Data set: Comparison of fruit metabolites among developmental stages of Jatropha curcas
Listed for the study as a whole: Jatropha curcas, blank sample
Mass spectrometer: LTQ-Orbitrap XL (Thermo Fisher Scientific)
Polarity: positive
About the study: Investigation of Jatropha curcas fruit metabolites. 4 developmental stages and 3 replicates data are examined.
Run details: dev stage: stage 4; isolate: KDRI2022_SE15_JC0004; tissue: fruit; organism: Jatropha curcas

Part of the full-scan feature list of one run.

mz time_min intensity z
585.303 24.97 5.1e4 -
110.020 25.13 8.5e4 -
260.089 25.13 5.6e4 -
439.069 25.13 5.3e4 -
489.233 25.16 2.3e5 1
524.270 25.16 1.9e5 1
507.244 25.16 9.1e4 -
235.185 25.19 8.7e4 -
235.175 25.19 8.2e4 -
132.004 25.23 1.7e5 -
192.061 25.29 6.2e4 -
553.596 25.29 4.7e4 -
465.212 25.32 3.8e5 1
343.154 25.32 1.1e5 -
482.239 25.32 6.9e4 -
435.202 25.32 5.7e4 -
627.241 25.32 5.4e4 1
487.194 25.32 4.7e4 -
391.175 25.35 1.0e5 1
389.159 25.35 8.1e4 1
407.170 25.35 5.8e4 -
361.165 25.35 5.5e4 -
510.270 25.35 5.5e4 1
436.342 25.35 4.7e4 -
182.985 25.38 8.6e4 -
173.030 25.41 1.1e5 -
111.020 25.41 7.8e4 -
113.964 25.44 5.2e4 -
187.126 25.47 9.9e4 1
141.959 25.51 8.9e4 -
235.176 25.51 7.9e4 -
517.264 25.54 2.4e5 1
969.398 25.54 4.6e4 1
415.198 25.60 6.9e4 -
417.118 25.76 5.9e4 -
841.074 25.76 4.7e4 1
347.185 25.79 4.6e5 1
177.034 25.79 3.1e5 -
235.176 25.79 9.0e4 -
364.212 25.79 6.6e4 -
392.243 25.82 2.0e5 1
163.133 25.88 4.5e5 1
208.191 25.88 7.4e4 -
107.070 25.88 6.8e4 -
709.315 25.88 4.4e4 3
1013.220 25.91 3.6e5 1
689.114 25.91 1.9e5 1
507.113 25.91 1.5e5 1
1030.247 25.91 1.5e5 1
301.533 25.91 8.4e4 2
529.095 25.91 8.1e4 -
1063.469 25.91 7.5e4 2
577.077 25.91 7.1e4 -
1115.388 25.91 6.8e4 1
285.558 25.91 5.6e4 -
545.069 25.91 5.1e4 -
526.087 25.91 4.6e4 2
293.547 25.94 1.2e5 2
531.071 25.94 5.0e4 1
795.140 26.00 4.4e4 -
415.448 26.03 6.1e4 -
166.036 26.03 5.2e4 -
150.014 26.06 6.2e4 -
509.217 26.09 2.3e5 1
539.228 26.12 1.9e5 1
574.265 26.12 1.1e5 1
419.191 26.15 4.5e4 -
342.264 26.21 1.2e5 1
411.107 26.21 9.4e4 -
392.243 26.21 4.4e4 -
171.149 26.31 3.5e5 -
509.217 26.34 2.2e5 1
539.228 26.34 1.7e5 1
292.202 26.37 2.2e5 1
1115.435 26.37 9.3e4 1
269.126 26.37 6.3e4 -
130.008 26.43 1.6e5 -
535.270 26.46 4.6e4 -
809.352 26.46 4.3e4 -
235.175 26.49 7.2e4 -
1145.446 26.62 9.0e4 1
807.345 26.68 3.2e5 1
238.201 26.68 2.3e5 1
785.514 26.68 1.6e5 1
151.097 26.68 8.9e4 -
235.175 26.68 6.7e4 -
229.141 26.71 2.7e5 1
245.115 26.71 1.7e5 1
280.248 26.71 5.6e4 -
361.165 26.83 5.6e4 -
289.107 26.86 5.7e4 -
130.008 27.02 1.6e5 -
216.159 27.02 8.0e4 -
219.102 27.05 8.7e4 -
235.175 27.14 9.0e4 -
331.154 27.18 5.0e5 1
179.070 27.46 8.4e4 -
177.034 27.49 2.3e5 -
174.128 27.49 5.6e4 -
361.165 27.52 3.9e5 1
